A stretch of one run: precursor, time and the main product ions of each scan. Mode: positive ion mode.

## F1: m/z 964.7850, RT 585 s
226.950;100.0
352.893;35.6
270.976;28.7
420.883;24.8
200.950;18.8
430.911;16.5
362.925;16.3
421.896;13.4
624.862;11.2
158.959;10.9
227.961;9.2
626.852;8.7
488.865;8.2
626.887;8.1
135.002;7.9
294.931;7.7
348.959;7.2
157.098;7.0
463.190;6.8
354.870;6.7
483.939;6.7
556.836;6.7

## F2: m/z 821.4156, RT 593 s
685.432;100.0
686.442;57.7
226.951;49.2
216.912;22.6
158.961;17.4
687.446;9.3
420.872;8.7
687.410;7.4
362.924;7.1
294.912;6.8
410.848;6.4
218.908;4.9
156.983;4.2
336.935;4.2
354.869;3.7
242.929;3.6
588.554;3.6
159.973;3.4
200.971;3.4
200.946;3.4

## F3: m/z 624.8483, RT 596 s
622.033;100.0
226.949;70.8
158.960;55.3
216.922;51.5
218.918;28.1
623.042;25.4
200.949;20.6
540.017;14.8
478.003;12.0
311.298;10.6
311.279;10.0
540.998;9.3
352.881;8.6
393.970;7.9
539.975;7.9
477.962;7.0
159.965;7.0
621.933;7.0
268.942;6.9
558.010;6.6
340.357;5.4
336.918;5.1

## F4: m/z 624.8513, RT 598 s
622.029;100.0
226.949;55.9
158.962;36.4
216.921;30.7
623.038;21.1
218.915;12.7
540.003;12.7
200.950;12.6
340.359;9.8
477.982;8.2
475.993;7.0
558.032;6.1
331.958;5.3
158.933;5.2
393.968;5.2
226.916;4.9
352.891;4.6
245.943;4.4
340.317;4.4
311.297;3.8
287.949;3.7
413.956;3.7

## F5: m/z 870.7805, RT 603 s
226.949;100.0
200.950;30.1
362.928;20.7
270.969;19.5
158.965;13.8
394.885;10.6
430.905;10.0
216.921;9.2
226.890;8.6
294.926;7.9
294.906;7.6
336.926;7.2
260.949;7.1
464.913;6.9
472.906;6.4
298.021;5.8
352.895;5.7
530.863;5.6
308.884;5.4
396.890;5.4
227.953;4.8
634.892;4.8

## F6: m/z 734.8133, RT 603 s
226.948;100.0
158.961;40.5
200.943;38.1
134.998;10.3
294.937;9.9
270.979;9.5
394.890;9.3
216.916;8.5
430.918;8.5
324.899;8.4
226.898;8.1
352.890;8.1
256.960;8.0
260.944;7.9
336.923;6.3
200.904;6.2
141.105;5.5
268.964;5.5
326.898;5.1
427.142;5.0
262.945;4.9
461.966;4.9

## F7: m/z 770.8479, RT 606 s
226.949;100.0
158.961;17.4
362.923;10.1
294.938;9.1
430.920;6.7
226.900;3.5
134.998;3.4
430.889;2.8
362.846;2.8
216.916;2.3
634.875;2.3
363.932;2.2
431.908;2.1
498.878;2.1

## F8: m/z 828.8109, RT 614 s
226.948;100.0
216.917;37.4
420.882;20.4
200.945;16.5
158.957;15.7
270.973;13.2
352.905;9.5
362.911;9.1
430.911;6.6
227.959;6.2
422.883;5.6
336.933;5.5
134.995;5.3
218.924;5.1
284.898;5.1
474.946;4.8
498.898;4.6
284.989;4.1
421.898;3.9
216.880;3.7
310.917;3.7
749.775;3.7

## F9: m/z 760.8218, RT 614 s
226.947;100.0
216.919;42.2
158.958;23.9
200.947;14.7
420.883;10.5
184.073;10.2
218.917;8.7
294.940;8.0
352.895;7.9
270.985;7.9
336.928;5.8
227.948;4.6
354.897;4.4
404.918;4.4
430.916;4.3
298.031;4.3
352.927;4.0
422.881;3.9
472.973;3.9
472.863;3.8
383.011;3.7
420.825;3.6

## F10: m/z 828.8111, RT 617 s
226.948;100.0
216.919;29.5
200.949;20.1
158.966;15.9
352.893;15.6
218.917;8.9
362.919;6.6
294.936;6.2
270.978;6.2
227.949;5.6
420.873;5.2
354.895;4.9
336.912;4.9
268.953;4.2
420.824;3.9
284.943;3.7
287.970;3.7
354.953;3.5
353.894;3.3
437.866;3.2
488.838;3.1
352.838;3.1

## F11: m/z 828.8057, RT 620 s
226.946;100.0
216.918;40.4
200.949;32.7
352.894;30.9
158.958;22.8
218.917;17.8
420.875;17.8
362.922;16.9
294.939;15.5
430.895;13.3
354.891;12.0
270.974;9.8
228.960;7.7
472.892;7.5
284.977;7.2
488.868;7.0
281.949;6.8
226.899;6.6
227.944;6.5
422.870;6.1
146.972;5.7
336.920;5.7

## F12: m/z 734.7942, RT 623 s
226.948;100.0
200.951;32.3
158.961;15.7
256.910;7.5
362.934;6.1
158.934;6.0
227.951;5.6
270.976;5.6
324.900;5.2
327.234;4.1
216.919;3.9
294.905;3.7
478.123;3.7
294.937;3.6
218.902;3.5
325.003;3.5
665.565;3.5
594.890;3.4
314.055;3.3

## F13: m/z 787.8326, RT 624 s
226.948;100.0
184.069;40.4
200.948;29.8
158.959;28.1
270.976;21.7
380.947;15.3
216.922;14.2
362.927;13.0
243.942;10.9
312.038;9.9
336.925;9.9
379.904;9.9
158.932;9.9
294.938;8.8
378.920;8.6
352.885;8.1
176.062;7.9
184.023;7.3
134.998;7.2
243.920;7.0
430.897;7.0
310.936;6.9

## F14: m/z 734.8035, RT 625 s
226.945;100.0
158.962;28.5
200.941;11.4
362.924;9.3
270.966;8.0
226.910;6.6
324.895;6.4
227.948;5.9
673.491;5.3
430.902;5.1
268.936;4.9
184.067;4.8
336.921;4.3
158.829;3.9
395.209;3.8
526.307;3.7
294.922;3.5
294.877;3.4

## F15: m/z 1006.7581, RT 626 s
226.948;100.0
362.921;26.1
430.912;25.6
158.963;25.5
200.943;13.6
294.933;11.7
498.894;11.7
134.995;10.2
270.974;8.7
566.851;7.8
396.929;7.2
598.844;6.2
1005.191;5.8
226.884;5.5
566.903;5.4
164.926;5.4
462.876;5.3
420.883;5.2
294.852;5.0
394.880;5.0
634.870;4.6
227.961;4.6

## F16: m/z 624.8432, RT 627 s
622.022;100.0
226.948;61.2
216.917;42.1
158.962;36.4
623.044;19.9
539.980;13.3
200.942;11.5
455.990;9.9
201.952;9.6
477.981;8.3
218.917;8.1
352.885;7.4
415.995;6.6
134.994;5.4
125.991;5.1
270.966;5.0
541.016;4.9
294.919;4.9
227.943;4.7
623.342;4.4
351.949;4.3
353.913;4.3

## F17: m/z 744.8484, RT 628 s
200.949;100.0
270.977;52.0
226.949;44.3
336.929;27.8
134.999;25.1
158.960;19.3
678.589;14.6
404.895;8.5
268.962;7.7
184.069;6.3
216.921;6.1
336.881;6.0
406.952;5.8
679.582;5.3
379.923;4.8
267.279;4.7
217.913;4.5
271.995;4.5
374.960;4.5
218.914;4.4

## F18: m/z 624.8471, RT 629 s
622.030;100.0
226.949;67.9
216.918;33.1
623.040;25.5
158.960;21.1
218.919;18.5
540.010;15.0
539.980;11.5
340.349;11.2
200.948;9.1
477.986;8.6
476.005;8.4
558.034;6.5
309.944;6.4
455.998;5.5
478.992;4.8
284.907;4.6
351.955;4.5
311.291;4.2
331.955;4.2
354.893;4.1
415.992;4.0

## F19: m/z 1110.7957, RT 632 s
226.949;100.0
430.909;88.5
362.924;61.3
566.899;33.7
498.899;28.0
634.881;25.2
294.936;22.4
702.872;16.2
158.964;15.6
431.918;11.1
566.820;9.7
734.849;9.5
200.945;9.3
499.895;9.2
270.975;8.9
836.665;8.6
406.952;7.9
906.868;7.8
420.887;7.4
226.903;7.2
430.842;6.9
479.863;6.1

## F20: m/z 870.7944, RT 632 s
226.949;100.0
158.959;19.9
362.921;16.6
430.916;14.1
200.951;12.2
336.930;11.6
134.998;11.6
270.977;10.7
226.915;10.2
294.938;10.2
227.949;7.9
498.911;6.9
395.908;5.8
216.924;5.7
472.834;5.6
430.879;5.4
396.918;4.9
226.829;4.2
269.987;4.1
328.905;4.0
120.978;4.0
326.897;4.0

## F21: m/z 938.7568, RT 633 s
226.950;100.0
362.924;17.4
430.898;15.4
158.963;12.0
294.924;10.3
270.975;9.9
336.927;8.8
216.924;8.4
200.948;7.1
394.888;6.4
268.940;6.2
326.908;6.0
472.889;5.9
422.871;5.8
530.851;5.5
338.954;5.2
464.907;4.8
566.890;4.5
634.856;4.2
134.013;4.1
259.002;4.0
498.885;3.9

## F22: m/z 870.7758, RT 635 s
226.950;100.0
362.926;21.3
430.911;21.2
270.969;10.2
200.950;9.6
294.923;8.7
226.908;8.1
158.957;7.6
498.888;6.1
256.964;6.0
336.902;5.8
462.875;5.8
362.885;5.4
216.923;5.4
396.884;5.1
392.886;4.8
268.942;4.7
269.987;4.6
232.064;4.3
464.875;4.1
664.837;4.1
760.738;3.9

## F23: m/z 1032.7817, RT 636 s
226.948;100.0
352.887;29.5
420.883;28.4
270.976;26.2
158.959;25.5
362.918;25.3
430.902;20.4
498.897;15.1
216.917;14.8
294.937;13.8
488.868;13.2
422.891;10.7
134.995;10.2
556.847;9.5
404.925;9.4
624.879;8.7
132.983;8.5
558.847;8.5
556.882;8.1
760.839;7.9
431.922;7.3
354.885;7.3

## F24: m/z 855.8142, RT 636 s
226.951;100.0
158.961;19.2
200.949;15.5
243.934;14.9
310.930;13.8
294.939;11.1
447.900;11.0
312.044;10.8
312.016;9.5
430.903;8.4
134.993;7.1
311.926;6.0
378.916;6.0
352.897;5.8
336.911;5.7
472.913;5.7
242.933;5.7
474.923;5.7
448.896;5.3
362.915;5.2
311.968;5.1
379.902;5.1

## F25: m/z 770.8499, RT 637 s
226.949;100.0
362.922;20.2
158.961;19.3
294.936;8.2
430.914;5.2
227.955;4.6
498.911;2.2
228.954;2.1

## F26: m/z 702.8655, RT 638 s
226.950;100.0
158.962;26.9
362.926;11.2
294.936;5.2
227.956;2.6
430.905;2.3

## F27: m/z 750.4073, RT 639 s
709.379;100.0
710.386;41.8
711.379;39.7
712.389;12.5
226.949;6.6
158.963;5.7
216.922;5.2
270.982;5.1
750.408;4.1
711.216;2.9
710.251;2.9
134.997;2.7
616.576;2.3
218.912;2.2
709.144;2.0

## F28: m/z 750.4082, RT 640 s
709.380;100.0
711.381;48.4
710.385;45.4
712.379;16.4
226.950;12.2
158.961;5.7
750.414;5.3
713.382;4.1
270.981;3.6
134.997;3.5
710.246;3.5
200.952;3.2
653.322;2.9
216.920;2.6
709.180;2.5
693.355;2.4

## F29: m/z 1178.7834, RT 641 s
226.946;100.0
430.913;65.7
566.905;37.5
498.903;35.3
362.929;31.3
634.837;19.5
634.883;18.7
498.861;14.8
566.860;14.2
134.998;12.5
702.851;12.1
770.864;12.1
838.820;9.0
227.950;7.9
270.973;7.9
362.881;7.9
158.955;7.9
635.867;7.0
294.899;7.0
431.913;6.9
608.893;6.7
906.872;6.6

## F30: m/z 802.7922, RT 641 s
226.949;100.0
158.959;20.9
200.946;18.8
135.000;18.5
362.928;14.3
216.928;7.8
270.980;7.7
430.905;6.7
294.936;6.0
226.897;5.4
227.934;5.0
218.923;4.9
488.865;4.9
394.869;4.8
190.923;4.8
260.946;4.6
336.923;4.6
420.896;4.6
256.913;4.5
227.961;4.3
270.948;4.1
324.895;4.0

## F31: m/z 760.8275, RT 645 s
226.948;100.0
216.923;70.1
158.961;30.3
184.071;27.1
200.954;25.6
362.932;14.3
294.941;13.9
336.924;12.3
218.915;11.6
227.951;11.2
352.889;10.7
270.960;9.3
216.891;6.8
270.983;6.8
420.903;6.2
430.927;6.1
158.928;6.0
422.883;5.9
162.052;5.7
284.903;5.7
101.060;5.6
286.050;5.5

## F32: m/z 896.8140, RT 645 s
226.951;100.0
216.922;27.2
352.902;24.4
362.921;23.5
294.937;20.8
430.912;18.4
420.886;16.2
200.950;15.1
158.958;14.6
218.922;9.8
270.972;9.2
488.879;9.0
354.893;8.8
404.906;8.3
422.886;8.2
556.862;8.2
134.999;7.1
284.989;6.3
336.910;6.1
356.071;5.9
893.842;5.3
252.967;5.1

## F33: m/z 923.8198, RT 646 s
226.949;100.0
362.927;29.2
430.916;20.2
158.963;14.5
243.941;12.9
566.901;10.3
379.921;10.2
200.939;9.5
294.929;9.4
447.900;9.2
216.908;8.6
380.934;8.6
218.907;7.2
515.877;6.9
310.943;6.8
430.879;6.5
242.923;6.5
312.027;6.2
583.856;6.2
422.877;6.1
465.265;6.0
380.968;5.9

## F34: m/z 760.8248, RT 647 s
226.951;100.0
216.925;54.5
158.957;27.7
200.949;17.6
352.892;16.1
184.076;14.3
218.916;10.2
294.918;9.9
420.885;9.3
135.004;8.7
287.977;7.8
362.858;7.4
226.889;6.3
354.892;6.2
362.922;5.6
301.196;5.2
270.977;5.1
295.934;5.0
336.939;4.8
176.063;4.5
282.889;4.3
354.832;4.2

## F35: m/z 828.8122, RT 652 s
226.948;100.0
216.918;35.0
362.917;27.4
158.957;15.5
200.944;13.0
352.879;12.0
216.877;10.5
420.869;9.7
270.974;8.7
336.926;8.2
294.926;7.4
422.882;7.2
474.932;6.6
430.918;6.1
692.555;5.8
134.999;5.3
284.906;4.9
218.914;4.9
438.197;4.8
269.997;4.7
421.865;4.4
359.023;4.3

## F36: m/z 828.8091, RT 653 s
226.949;100.0
216.922;45.4
352.897;23.6
158.953;21.0
362.911;15.8
420.879;14.5
218.908;13.2
430.905;13.2
692.631;11.5
200.945;11.0
216.887;8.2
693.637;6.8
294.944;6.4
430.938;6.4
354.892;6.3
420.838;6.2
336.909;6.1
422.886;6.1
422.857;6.1
270.977;5.9
285.002;5.6
238.220;5.3

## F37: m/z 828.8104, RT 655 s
226.952;100.0
216.922;38.6
362.908;20.2
158.964;20.1
200.949;20.1
692.611;18.7
421.900;13.7
352.896;13.6
422.883;12.2
218.925;11.9
693.633;11.5
270.976;9.0
556.846;8.2
227.949;7.6
135.001;7.5
488.862;7.3
147.990;5.6
354.898;5.4
420.892;5.4
694.605;5.4
474.941;5.1
271.952;5.0

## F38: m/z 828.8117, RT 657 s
226.949;100.0
216.920;30.3
218.919;17.4
692.635;16.3
362.930;16.2
352.893;12.8
158.964;12.3
336.951;10.6
227.955;10.2
693.614;10.0
135.001;9.7
692.597;8.4
294.912;8.1
420.879;7.9
422.866;7.6
294.942;7.6
286.033;7.5
176.065;7.4
200.951;7.1
336.912;6.0
270.966;5.9
404.904;5.5

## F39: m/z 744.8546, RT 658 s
200.952;100.0
270.977;61.7
226.952;25.6
336.920;20.3
135.000;18.7
158.961;11.5
268.931;9.7
404.916;9.3
362.921;7.7
269.997;6.9
265.967;5.9
197.968;5.5
204.984;5.4
176.061;5.0
675.557;5.0
620.788;4.9
405.926;4.8
134.011;4.7
270.863;4.6
404.994;4.5
451.991;4.3

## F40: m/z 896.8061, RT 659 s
226.951;100.0
158.964;34.6
216.923;26.3
420.868;20.1
134.998;16.5
200.951;15.6
362.915;14.9
352.899;13.8
270.976;11.5
218.916;10.1
430.917;10.0
422.884;8.3
354.891;8.2
540.911;7.1
284.989;6.8
336.927;6.7
460.849;5.9
474.957;5.5
352.873;5.5
287.961;5.0
576.857;5.0

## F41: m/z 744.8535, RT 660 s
200.948;100.0
270.979;51.0
226.948;35.9
134.998;33.0
336.924;20.3
200.923;16.4
158.956;14.3
404.896;11.7
404.927;9.4
200.885;9.3
201.938;7.5
472.890;7.3
272.028;6.2
270.918;6.0
202.979;5.9
292.961;5.4
276.945;5.1
478.977;5.1
268.935;5.0
338.973;5.0
300.993;4.9
281.034;4.6

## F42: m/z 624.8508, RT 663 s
622.032;100.0
226.949;29.8
158.961;25.6
216.920;24.6
540.008;17.2
623.011;16.6
200.944;11.4
476.011;7.0
558.027;6.6
413.963;6.5
218.918;6.1
415.944;5.4
476.983;5.3
477.982;5.2
311.300;5.1
294.936;5.0
354.978;4.9
287.942;4.7
455.921;4.5
285.950;4.5
291.936;4.4
540.999;4.4

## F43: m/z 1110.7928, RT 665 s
226.949;100.0
430.911;76.9
362.924;46.5
498.902;36.1
566.901;22.2
566.859;19.0
634.858;18.1
294.938;16.8
270.974;15.8
158.959;15.1
702.859;14.4
430.850;13.9
838.859;9.8
498.822;7.4
430.798;7.0
703.867;6.7
362.830;6.5
501.990;6.5
465.203;6.4
410.855;6.3
770.861;6.0
243.948;5.3

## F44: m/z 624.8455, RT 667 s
622.032;100.0
216.920;32.0
158.962;29.3
226.943;20.3
623.041;17.8
540.011;17.6
477.988;15.6
539.984;15.6
200.951;12.8
218.912;9.9
558.032;9.0
311.293;8.1
340.353;7.8
622.966;7.0
329.965;6.8
336.924;6.5
621.896;6.5
413.909;5.8
270.970;5.5
176.066;5.1
475.986;4.7
132.980;4.6

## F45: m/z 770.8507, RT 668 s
226.949;100.0
158.962;14.8
362.928;14.3
430.917;7.1
294.936;6.2
227.955;4.5
226.897;2.7

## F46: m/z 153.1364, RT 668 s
153.135;100.0
125.095;10.3
137.096;5.1
114.078;4.7
96.069;4.2

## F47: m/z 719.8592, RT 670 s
226.950;100.0
243.938;25.1
176.060;21.8
158.964;17.9
311.004;16.3
134.993;15.1
244.980;14.0
175.953;10.0
107.964;8.9
200.948;8.9
312.049;8.4
312.005;8.0
362.928;6.9
148.030;6.6
226.898;6.4
203.066;5.9
380.978;5.6
149.010;5.5
243.839;5.5
177.072;5.4

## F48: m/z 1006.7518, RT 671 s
226.950;100.0
362.924;31.1
430.919;30.1
158.965;18.1
226.904;13.7
294.939;12.7
270.987;10.5
498.914;10.2
200.949;9.9
528.844;7.9
135.001;7.4
272.967;7.2
311.925;7.2
336.928;6.5
363.926;6.5
770.878;6.5
566.915;6.3
566.864;6.1
406.955;5.9
303.232;5.7
379.925;5.6
336.876;5.0

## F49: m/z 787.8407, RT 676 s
226.949;100.0
158.964;21.4
184.069;18.2
362.932;15.5
243.938;14.7
176.063;10.8
380.952;7.9
379.919;7.3
227.954;6.9
312.014;6.2
134.995;6.0
200.958;5.9
447.913;5.7
315.020;5.6
312.046;5.0
241.018;4.9
379.876;4.6
311.925;4.5
388.940;4.5
244.978;4.4
380.244;4.2
240.901;4.2

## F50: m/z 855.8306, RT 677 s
226.948;100.0
362.924;26.0
158.961;17.2
134.999;13.6
430.905;13.5
270.973;13.3
447.895;11.9
200.950;11.7
175.027;11.0
244.980;10.8
243.908;9.1
270.951;8.4
380.951;8.0
312.022;7.6
379.921;7.3
243.939;6.8
295.916;6.6
311.922;6.4
320.888;5.6
142.037;5.5
294.946;5.4
311.006;5.1

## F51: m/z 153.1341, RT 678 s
153.135;100.0
96.078;10.5
112.089;6.5
111.079;5.9
123.091;4.1

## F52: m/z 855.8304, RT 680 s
226.951;100.0
226.919;22.2
362.920;21.2
158.963;19.6
294.935;17.3
430.908;16.4
312.038;14.6
243.934;14.0
311.920;12.8
216.917;9.0
380.921;7.6
379.906;7.6
446.893;7.1
380.959;7.0
312.958;6.5
457.869;6.0
583.006;5.6
460.856;5.6
540.892;5.6
146.935;5.5
315.017;5.3
447.894;5.2

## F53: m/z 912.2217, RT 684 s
912.217;100.0
226.948;80.6
158.959;15.7
362.932;14.2
430.911;11.7
361.022;11.4
298.023;11.2
294.946;10.8
200.941;10.6
239.093;10.6
299.059;10.6
239.074;9.8
270.972;9.7
431.089;8.6
159.964;7.4
363.932;6.6
355.065;6.6
445.948;6.3
241.091;6.2
216.934;5.9
225.039;5.9
357.072;5.9

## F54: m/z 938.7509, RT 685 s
226.946;100.0
430.911;30.4
362.922;24.4
158.958;19.0
270.975;8.5
294.931;7.7
498.902;7.7
491.938;7.4
598.990;6.3
937.225;5.8
634.883;5.8
336.914;5.5
175.956;5.3
936.247;5.0
227.966;4.9
528.856;4.7
474.194;4.6
666.969;4.6
243.926;4.4
430.847;4.3
398.924;4.2
586.531;4.2

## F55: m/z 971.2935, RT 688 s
226.949;100.0
362.924;44.0
430.911;33.9
294.944;15.5
498.899;7.9
158.951;6.1
227.939;5.6
430.855;5.0
566.878;4.7
431.897;4.4
226.880;4.3
362.815;4.2
363.929;4.0
312.030;4.0
634.852;3.5
294.879;3.5
270.985;3.1
570.142;2.9
678.898;2.9
702.861;2.8
134.998;2.7
507.102;2.6

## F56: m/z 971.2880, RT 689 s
226.951;100.0
362.925;50.0
430.918;44.8
158.960;18.5
294.938;17.8
498.904;10.8
566.881;5.4
431.902;4.9
634.887;4.5
362.831;3.9
226.859;3.7
499.917;3.6
363.922;3.5
216.909;3.5
176.067;3.4
252.982;3.3
230.993;3.2
173.137;3.0
903.756;3.0
459.866;2.9
254.961;2.9

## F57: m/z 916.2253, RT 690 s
913.221;100.0
914.221;70.2
912.217;44.5
916.215;18.8
226.948;16.3
914.070;4.2
158.962;4.1
200.950;3.9
912.973;2.8
430.912;2.7
914.000;2.5
362.915;2.5
566.895;2.2
362.023;2.1
447.906;2.0

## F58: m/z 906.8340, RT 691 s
226.950;100.0
239.094;66.2
355.067;55.8
359.026;49.9
299.059;47.0
429.086;36.4
430.914;36.3
362.927;35.6
167.052;31.2
225.042;25.8
356.068;17.1
430.083;15.7
360.026;15.7
357.069;15.0
240.096;13.7
226.917;13.3
294.940;13.0
373.081;12.6
295.105;10.7
415.034;9.8
418.997;9.7
285.015;9.7

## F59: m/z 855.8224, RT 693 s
226.948;100.0
243.936;29.5
200.947;17.8
362.921;17.2
311.923;14.7
270.979;11.8
158.953;11.4
312.039;10.7
430.919;10.7
430.845;10.0
447.884;9.6
294.946;9.1
310.987;7.6
732.842;5.8
314.988;5.4
338.987;5.3
515.901;5.2
159.956;5.2
134.993;5.1
189.030;5.0
465.949;5.0
420.867;5.0

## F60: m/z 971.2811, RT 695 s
226.946;100.0
362.918;50.0
430.910;47.7
498.906;13.7
158.962;13.0
566.909;11.8
294.942;9.7
634.874;6.8
270.962;5.3
430.784;4.4
218.908;4.1
228.963;4.1
312.949;3.9
329.189;3.5
227.947;3.3

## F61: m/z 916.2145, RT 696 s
913.211;100.0
914.215;75.4
912.204;47.6
226.950;40.0
916.212;17.6
912.121;13.7
914.040;10.7
158.962;9.9
913.046;9.3
362.916;7.6
430.911;6.2
336.928;6.0
243.938;4.7
912.916;3.9
911.179;3.6
440.942;3.5
227.959;3.0
566.867;3.0
913.602;3.0
786.962;2.9
176.059;2.8
306.922;2.8

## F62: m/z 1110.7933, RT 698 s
226.948;100.0
430.912;97.3
362.923;63.3
498.895;42.9
566.865;29.5
634.851;13.3
270.974;13.2
702.854;12.9
294.941;11.8
158.962;10.9
770.820;9.1
567.888;8.5
431.921;8.1
838.835;7.7
227.951;7.5
228.959;7.3
464.950;6.6
298.027;6.5
703.855;6.5
499.892;6.4
271.975;5.7
501.993;5.6

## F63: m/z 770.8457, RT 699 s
226.950;100.0
158.963;18.1
362.924;16.7
430.912;7.4
294.939;5.0
227.954;4.4
158.932;2.8
362.877;2.6
226.868;2.2

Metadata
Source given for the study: animalia
Acquired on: maXis
Preparation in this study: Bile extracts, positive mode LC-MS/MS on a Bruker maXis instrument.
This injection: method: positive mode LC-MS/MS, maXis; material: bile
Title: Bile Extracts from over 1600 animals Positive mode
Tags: Bile Acids, Animals, Bile Salts
Accession: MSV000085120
